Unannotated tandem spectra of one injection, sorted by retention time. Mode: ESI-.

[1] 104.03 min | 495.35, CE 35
(477.40 1000)  (431.09 588)  (479.35 503)
(480.39 416)  (433.52 290)  (495.24 288)
(459.43 280)  (457.39 232)  (478.34 195)
(450.91 182)  (476.75 121)  (435.38 119)
(421.57 112)  (461.57 110)  (451.51 110)
(415.29 88)  (458.21 85)  (405.31 79)
(427.10 77)  (452.38 76)  (449.23 68)
(493.17 65)  (441.38 62)  (465.99 58)
(355.41 57)  (422.69 56)  (416.84 55)
(241.92 54)

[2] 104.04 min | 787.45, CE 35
(456.23 1000)  (457.28 453)  (455.43 238)
(454.24 131)  (751.53 96)  (748.60 93)
(750.55 90)  (749.42 73)  (441.25 36)

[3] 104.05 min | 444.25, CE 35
(388.47 1000)  (408.41 969)  (387.44 957)
(407.26 598)  (343.36 455)  (425.37 420)
(399.62 412)  (426.19 411)  (400.39 391)
(308.86 384)  (356.52 355)  (354.42 355)
(413.50 303)  (213.10 294)  (345.13 292)
(397.52 256)  (417.32 255)  (406.31 236)
(300.38 223)  (278.21 220)  (415.30 215)
(304.04 212)  (381.52 182)  (219.08 175)
(428.37 175)  (383.81 158)  (311.33 154)
(339.70 142)

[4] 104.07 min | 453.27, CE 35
(407.46 1000)  (406.85 87)  (435.26 67)
(391.47 21)  (200.95 21)

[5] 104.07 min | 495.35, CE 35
(431.05 1000)  (477.51 906)  (479.32 593)
(478.57 445)  (459.31 421)  (480.29 306)
(476.84 298)  (433.47 252)  (495.28 238)
(457.31 197)  (458.27 165)  (451.43 130)
(475.83 99)  (409.23 90)  (493.30 89)
(410.15 80)  (421.00 74)  (432.35 70)
(423.56 69)  (395.62 63)  (437.54 60)
(352.84 59)  (450.73 58)  (392.25 57)
(318.93 55)  (453.58 53)  (421.63 52)
(225.04 48)

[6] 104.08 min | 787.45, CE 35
(456.20 1000)  (457.20 273)  (455.15 122)
(750.51 109)  (454.24 89)  (748.37 75)
(749.49 73)  (751.59 40)

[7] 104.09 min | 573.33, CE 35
(519.47 1000)  (520.51 946)  (521.43 639)
(503.29 43)  (557.56 39)  (539.67 31)
(461.52 29)  (538.96 23)

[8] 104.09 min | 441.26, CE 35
(422.99 1000)  (405.31 620)  (383.46 488)
(397.46 426)  (423.68 369)  (413.48 324)
(394.47 313)  (373.25 304)  (357.05 275)
(325.30 258)  (351.13 247)  (407.38 236)
(404.45 234)  (395.31 209)  (396.73 192)
(241.21 192)  (401.18 192)  (381.53 171)
(215.52 156)  (379.39 151)  (171.23 126)
(398.32 124)  (382.68 106)  (387.28 100)
(406.39 97)  (238.90 88)  (367.35 81)
(271.39 73)

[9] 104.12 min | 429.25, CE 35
(341.29 1000)  (411.27 585)  (339.32 487)
(385.37 236)  (357.33 172)  (325.29 156)
(393.06 156)  (263.20 109)  (414.26 106)
(176.81 91)  (158.76 75)  (391.41 71)
(343.12 70)  (179.05 65)  (249.21 59)
(371.59 57)  (383.34 55)  (410.32 53)
(369.31 52)  (175.77 49)  (240.95 48)
(298.68 48)  (185.19 47)  (409.27 46)
(281.19 45)  (368.44 42)  (370.64 40)
(396.33 40)

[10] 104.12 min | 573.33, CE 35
(519.47 1000)  (520.44 541)  (555.61 25)

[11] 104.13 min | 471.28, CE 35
(148.92 1000)  (453.24 563)  (435.32 547)
(427.41 470)  (411.14 355)  (455.32 334)
(417.05 324)  (433.40 276)  (399.12 199)
(443.38 163)  (409.22 160)  (403.33 138)
(381.24 126)  (426.36 122)  (446.92 119)
(452.34 112)  (387.71 111)  (467.13 101)
(451.43 85)  (274.17 80)  (368.06 75)
(415.22 70)  (313.62 67)  (456.31 67)
(281.21 64)  (257.15 62)  (397.18 57)
(390.87 55)

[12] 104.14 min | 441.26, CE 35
(423.27 1000)  (397.28 722)  (405.28 634)
(381.57 353)  (395.01 348)  (421.99 340)
(382.44 275)  (373.18 251)  (369.31 211)
(383.57 206)  (401.18 195)  (413.50 189)
(387.20 179)  (379.43 145)  (345.25 117)
(311.38 113)  (406.33 105)  (435.15 89)
(339.27 78)  (361.46 78)  (293.99 70)
(389.33 69)  (403.26 68)  (304.16 63)
(367.25 62)  (325.13 59)  (380.63 53)
(384.82 52)

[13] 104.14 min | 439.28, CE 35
(393.48 1000)  (421.34 481)  (377.61 473)
(403.24 364)  (381.51 318)  (367.15 318)
(385.11 219)  (379.27 148)  (185.11 124)
(371.23 117)  (395.43 114)  (341.34 106)
(399.85 102)  (355.41 70)  (249.32 64)
(383.18 64)  (410.38 61)  (387.51 60)
(241.16 59)  (321.12 59)  (420.24 58)
(357.46 58)  (253.05 56)  (359.43 55)
(331.57 54)  (425.36 54)  (251.10 53)
(201.19 52)

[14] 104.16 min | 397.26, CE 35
(343.39 1000)  (325.44 629)  (379.34 293)
(339.14 262)  (335.27 240)  (361.05 232)
(351.33 93)  (353.09 86)  (337.17 53)
(353.75 46)  (381.30 40)  (281.20 38)
(333.41 30)  (322.36 28)  (283.17 24)
(329.28 22)  (155.01 22)

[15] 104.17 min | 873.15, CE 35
(299.07 1000)  (357.05 454)  (359.23 349)
(854.99 318)  (836.43 306)  (374.03 282)
(358.15 270)  (855.73 265)  (813.80 246)
(375.01 208)  (835.52 208)  (858.49 203)
(828.77 195)  (440.91 174)  (301.12 151)
(396.86 150)  (372.98 145)  (567.61 143)
(811.80 142)  (464.61 140)  (787.46 139)
(826.33 137)  (720.26 121)  (520.53 118)
(792.27 114)  (771.93 113)  (829.50 109)
(635.20 108)

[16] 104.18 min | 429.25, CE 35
(411.38 1000)  (341.26 834)  (339.35 546)
(393.24 336)  (410.30 184)  (325.34 149)
(385.25 145)  (357.32 140)  (313.31 134)
(343.24 123)  (349.34 122)  (396.13 109)
(263.34 95)  (391.56 91)  (359.27 86)
(161.90 85)  (400.56 78)  (369.10 78)
(285.23 74)  (281.54 62)  (179.18 60)
(414.54 60)  (143.90 59)  (209.10 56)
(265.30 56)  (182.90 51)  (329.36 50)
(389.48 49)

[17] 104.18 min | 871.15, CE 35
(373.05 1000)  (299.19 907)  (834.16 741)
(853.62 511)  (581.38 370)  (761.83 361)
(812.04 341)  (341.44 330)  (813.10 313)
(495.28 308)  (827.09 263)  (599.19 212)
(854.52 204)  (479.10 165)  (546.65 156)
(832.39 152)  (869.49 146)  (383.41 140)
(561.53 140)  (797.67 137)  (790.93 133)
(835.60 123)  (461.03 114)  (312.71 112)
(471.57 111)  (297.21 101)  (796.75 90)
(690.97 86)

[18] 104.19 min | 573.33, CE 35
(519.45 1000)  (520.47 637)

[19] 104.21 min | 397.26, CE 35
(343.37 1000)  (325.30 950)  (339.26 307)
(379.21 237)  (353.46 210)  (335.53 136)
(351.25 107)  (333.56 72)  (361.34 71)
(329.33 53)  (327.47 46)  (283.27 39)
(295.55 37)  (362.34 35)  (303.21 34)
(150.89 34)  (352.08 33)  (253.35 32)
(309.35 27)  (323.04 25)  (257.00 25)
(237.31 25)  (312.42 24)  (255.14 23)
(377.15 21)

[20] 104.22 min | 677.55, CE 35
(659.72 1000)  (615.88 454)  (641.67 423)
(660.73 264)  (633.71 224)  (619.06 221)
(613.08 173)  (533.97 172)  (639.37 165)
(562.82 154)  (658.91 137)  (609.66 137)
(623.51 123)  (591.42 112)  (235.85 84)
(625.75 82)  (378.53 82)  (614.50 80)
(631.68 79)  (589.58 76)  (640.22 65)
(463.41 58)  (427.61 56)  (375.63 53)
(605.01 50)  (303.23 49)  (630.87 48)
(549.85 47)

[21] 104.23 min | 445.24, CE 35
(381.10 1000)  (407.26 456)  (388.18 414)
(409.33 353)  (401.58 352)  (426.57 207)
(354.59 193)  (427.27 187)  (328.90 145)
(400.91 138)  (417.46 133)  (369.36 113)
(265.31 112)  (237.11 96)  (386.43 94)
(377.26 75)  (283.15 73)  (410.23 72)
(257.15 71)  (303.24 65)  (357.26 65)
(294.66 62)  (295.41 60)  (347.35 56)
(321.06 56)  (155.28 54)  (242.97 53)
(196.76 53)

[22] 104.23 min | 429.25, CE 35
(341.26 1000)  (339.33 884)  (411.39 755)
(357.38 345)  (383.25 287)  (385.38 271)
(393.18 228)  (371.27 171)  (325.47 142)
(327.31 99)  (281.42 99)  (337.55 91)
(384.12 82)  (391.43 81)  (175.94 79)
(401.37 74)  (160.86 72)  (389.40 71)
(370.54 66)  (343.39 65)  (367.31 62)
(221.14 61)  (369.42 55)  (368.33 53)
(179.05 52)  (158.88 52)  (137.08 51)
(295.36 49)

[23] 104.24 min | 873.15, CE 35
(804.29 1000)  (826.49 623)  (357.15 487)
(834.56 419)  (829.17 387)  (854.71 374)
(813.37 329)  (518.44 308)  (836.35 299)
(490.64 291)  (374.99 265)  (776.09 244)
(312.37 186)  (844.84 186)  (373.08 182)
(845.52 176)  (616.44 163)  (299.15 161)
(760.66 158)  (763.28 150)  (856.00 138)
(492.60 132)  (814.31 130)  (300.20 123)
(700.52 110)  (318.86 102)  (812.27 96)
(282.99 96)

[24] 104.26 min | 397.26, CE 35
(325.42 1000)  (343.37 870)  (379.34 407)
(339.46 228)  (353.48 206)  (351.18 142)
(335.55 141)  (329.32 92)  (361.21 85)
(337.25 63)  (352.42 53)  (369.15 43)
(312.33 41)  (365.22 40)  (359.56 39)
(281.46 33)  (134.97 31)  (223.19 30)
(323.54 29)  (360.21 29)  (260.95 26)
(165.27 25)  (271.19 25)  (125.16 24)
(380.84 24)  (356.32 23)  (317.19 22)
(349.65 22)

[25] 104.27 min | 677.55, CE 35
(659.67 1000)  (615.75 878)  (641.27 475)
(591.76 341)  (633.75 336)  (619.52 299)
(658.95 268)  (593.17 259)  (605.41 258)
(613.30 238)  (323.30 205)  (631.17 159)
(632.25 154)  (393.44 149)  (363.57 148)
(521.76 136)  (617.30 107)  (609.23 103)
(407.39 95)  (623.43 93)  (487.42 93)
(309.30 85)  (453.64 80)  (237.09 78)
(439.38 74)  (401.61 72)  (251.13 69)
(564.37 69)

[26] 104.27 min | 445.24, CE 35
(381.16 1000)  (387.52 583)  (409.07 542)
(389.26 499)  (401.31 360)  (407.54 339)
(400.70 329)  (385.41 281)  (426.37 264)
(355.58 241)  (353.29 237)  (277.09 227)
(364.51 201)  (300.96 189)  (416.46 181)
(399.63 174)  (413.39 161)  (409.77 140)
(337.28 138)  (345.39 130)  (371.15 117)
(404.94 114)  (429.04 100)  (403.32 93)
(288.00 90)  (427.01 86)  (386.74 85)
(398.30 83)

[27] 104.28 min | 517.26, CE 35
(463.39 1000)  (499.57 65)  (498.84 41)
(459.25 28)  (449.10 27)  (471.31 27)
(481.24 27)  (454.22 25)  (475.48 24)

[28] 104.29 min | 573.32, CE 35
(519.45 1000)  (520.44 576)  (555.45 26)

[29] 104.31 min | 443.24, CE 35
(407.36 1000)  (353.26 916)  (387.32 885)
(425.31 468)  (335.31 296)  (424.36 291)
(399.18 291)  (415.59 225)  (185.32 190)
(375.11 177)  (311.28 166)  (414.61 156)
(384.52 144)  (259.16 134)  (225.05 133)
(321.14 122)  (357.22 122)  (376.34 112)
(426.08 111)  (388.51 109)  (235.21 98)
(209.01 98)  (271.30 97)  (391.27 97)
(181.11 95)  (405.32 93)  (337.36 92)
(255.23 91)

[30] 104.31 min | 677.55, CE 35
(659.67 1000)  (615.64 566)  (613.23 274)
(605.11 198)  (633.77 197)  (623.64 173)
(641.38 162)  (515.20 143)  (617.06 137)
(560.59 137)  (639.53 133)  (477.67 132)
(521.50 123)  (619.77 108)  (591.69 105)
(631.95 104)  (632.89 101)  (660.61 86)
(603.77 84)  (559.08 84)  (467.21 68)
(461.27 67)  (433.14 64)  (478.39 62)
(343.56 62)  (609.21 59)  (589.67 59)
(593.05 57)

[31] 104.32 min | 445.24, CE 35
(381.11 1000)  (401.27 601)  (408.52 574)
(426.79 461)  (427.49 440)  (409.40 319)
(357.37 252)  (399.07 212)  (389.44 187)
(385.50 170)  (319.05 166)  (353.73 159)
(388.23 158)  (416.50 148)  (417.48 137)
(325.23 113)  (159.00 102)  (282.43 101)
(377.08 98)  (275.26 97)  (237.10 92)
(391.40 91)  (215.05 91)  (355.26 88)
(387.41 82)  (400.34 78)  (407.30 76)
(390.70 70)

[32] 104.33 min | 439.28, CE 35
(393.59 1000)  (403.28 620)  (421.55 514)
(381.36 491)  (401.27 256)  (377.43 243)
(395.38 222)  (420.75 213)  (379.23 183)
(394.77 153)  (367.42 152)  (371.31 148)
(349.23 117)  (333.41 92)  (404.34 90)
(259.39 81)  (385.34 81)  (399.21 71)
(309.33 68)  (238.88 66)  (422.42 63)
(193.07 58)  (225.98 57)  (177.94 57)
(273.28 57)  (279.35 47)  (139.31 46)
(354.41 38)

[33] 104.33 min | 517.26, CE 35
(463.36 1000)  (499.42 107)  (481.15 92)
(473.59 35)  (459.28 33)  (339.57 22)

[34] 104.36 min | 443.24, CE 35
(387.41 1000)  (407.19 859)  (353.24 742)
(425.40 635)  (399.08 324)  (385.36 214)
(369.30 206)  (388.61 203)  (337.33 200)
(424.13 191)  (237.23 159)  (397.29 132)
(277.23 127)  (381.48 124)  (285.12 121)
(389.42 117)  (399.70 112)  (325.15 107)
(215.13 96)  (247.14 95)  (195.04 93)
(391.00 81)  (235.36 76)  (258.22 72)
(279.61 71)  (297.26 70)  (400.82 69)
(189.05 67)

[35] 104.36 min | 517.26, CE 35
(463.41 1000)  (499.34 123)  (481.27 56)
(459.42 43)  (473.39 39)  (479.36 25)
(476.57 21)

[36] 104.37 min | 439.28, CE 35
(393.58 1000)  (421.45 868)  (420.84 844)
(395.62 602)  (403.38 393)  (401.18 381)
(367.18 366)  (387.27 283)  (404.40 265)
(379.04 255)  (381.44 220)  (394.66 217)
(377.48 213)  (363.41 207)  (371.15 179)
(322.76 161)  (351.28 153)  (226.62 150)
(385.26 141)  (409.44 135)  (251.37 124)
(185.11 123)  (349.18 120)  (172.87 111)
(379.69 105)  (291.49 104)  (335.27 103)
(229.38 101)

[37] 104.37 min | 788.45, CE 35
(457.32 1000)  (456.12 990)  (458.36 952)
(750.49 174)  (749.42 174)  (751.48 163)
(752.65 110)  (454.51 91)  (769.85 54)
(715.15 38)  (472.43 33)  (716.29 32)
(741.34 31)  (441.37 31)  (731.92 30)
(729.59 26)  (773.72 26)  (403.61 25)
(442.16 22)  (730.47 20)

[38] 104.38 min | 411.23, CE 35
(357.28 1000)  (339.36 1000)  (393.27 958)
(392.31 454)  (349.37 366)  (366.72 292)
(375.13 265)  (367.47 204)  (351.18 203)
(391.21 198)  (365.45 187)  (281.32 151)
(383.12 139)  (353.39 127)  (228.12 112)
(390.42 105)  (395.52 104)  (295.18 103)
(343.39 103)  (325.35 87)  (348.65 84)
(157.09 83)  (337.52 65)  (187.38 64)
(341.37 55)  (285.22 54)  (225.43 53)
(384.01 53)

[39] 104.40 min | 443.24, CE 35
(353.22 1000)  (387.44 933)  (407.33 671)
(425.37 342)  (399.36 333)  (355.28 272)
(424.41 228)  (375.36 200)  (369.39 182)
(335.25 178)  (389.48 157)  (382.52 155)
(337.22 152)  (383.32 150)  (381.51 148)
(405.19 135)  (241.28 128)  (385.11 113)
(131.07 109)  (371.06 104)  (339.44 98)
(397.23 95)  (235.22 90)  (417.24 78)
(293.16 76)  (169.26 75)  (295.10 73)
(391.34 69)

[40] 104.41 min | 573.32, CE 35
(519.53 1000)

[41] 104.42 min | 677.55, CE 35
(615.86 1000)  (659.66 897)  (660.66 319)
(642.35 287)  (617.11 175)  (632.48 174)
(661.81 171)  (597.41 160)  (466.97 135)
(606.57 129)  (610.06 120)  (640.02 116)
(542.31 106)  (633.15 99)  (248.10 81)
(408.78 76)  (624.17 71)  (631.74 71)
(614.14 67)  (615.25 63)  (613.10 60)
(322.16 60)  (475.79 60)  (635.46 56)
(619.77 48)  (624.88 45)  (579.81 43)
(270.20 42)

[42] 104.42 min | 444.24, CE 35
(387.48 1000)  (425.47 613)  (400.30 492)
(415.57 436)  (389.41 326)  (399.50 308)
(381.19 271)  (388.69 261)  (408.33 220)
(416.30 219)  (403.62 189)  (257.38 170)
(262.94 166)  (321.45 151)  (373.28 139)
(243.12 137)  (258.05 136)  (337.64 129)
(259.47 124)  (354.03 121)  (267.21 119)
(255.13 119)  (340.38 95)  (427.20 94)
(407.58 93)  (191.12 88)  (426.38 88)
(401.12 88)

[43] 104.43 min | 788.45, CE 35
(456.34 1000)  (458.23 908)  (457.22 681)
(750.66 172)  (752.52 143)  (751.53 135)
(455.31 118)  (441.12 68)  (454.20 50)
(443.31 49)  (769.52 36)  (749.61 32)
(773.55 30)  (442.50 28)  (399.32 25)
(734.45 20)

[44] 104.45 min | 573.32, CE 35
(519.51 1000)  (555.51 30)

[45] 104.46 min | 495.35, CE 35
(477.40 1000)  (431.09 808)  (479.31 443)
(457.37 379)  (480.37 306)  (459.39 292)
(495.24 277)  (478.54 227)  (433.67 226)
(410.22 150)  (451.73 144)  (476.44 144)
(450.56 126)  (437.44 107)  (242.35 98)
(424.96 81)  (458.25 78)  (399.18 75)
(493.33 69)  (427.44 65)  (441.09 61)
(339.38 58)  (297.14 55)  (409.43 54)
(406.35 53)  (432.65 51)  (381.47 48)
(454.25 44)

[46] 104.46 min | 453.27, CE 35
(407.47 1000)  (406.84 83)  (435.17 74)

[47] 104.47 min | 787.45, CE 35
(456.23 1000)  (457.33 295)  (455.41 148)
(750.65 137)  (454.22 126)  (749.57 84)
(751.65 71)  (748.56 57)  (441.26 39)

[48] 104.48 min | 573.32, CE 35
(520.43 1000)  (519.47 830)  (521.44 618)
(539.23 82)  (518.80 39)  (557.27 36)

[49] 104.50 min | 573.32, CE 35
(519.49 1000)  (555.51 29)

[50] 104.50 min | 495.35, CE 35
(477.36 1000)  (431.15 884)  (479.33 571)
(451.34 332)  (476.41 228)  (458.52 193)
(457.20 180)  (478.68 174)  (459.31 106)
(427.29 102)  (439.27 100)  (421.35 98)
(369.12 89)  (480.25 85)  (435.27 75)
(437.30 74)  (423.55 71)  (449.72 70)
(460.48 68)  (243.01 66)  (433.43 61)
(241.02 61)  (447.98 57)  (226.84 52)
(205.16 47)  (195.03 42)  (495.10 41)
(229.85 38)

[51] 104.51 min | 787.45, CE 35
(456.10 1000)  (457.20 289)  (750.54 122)
(454.20 101)  (751.49 72)  (748.57 43)
(749.53 38)  (441.31 20)

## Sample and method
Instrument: LTQ-FT (Thermo Fisher Scientific)
Sample: a blank or control run
Study: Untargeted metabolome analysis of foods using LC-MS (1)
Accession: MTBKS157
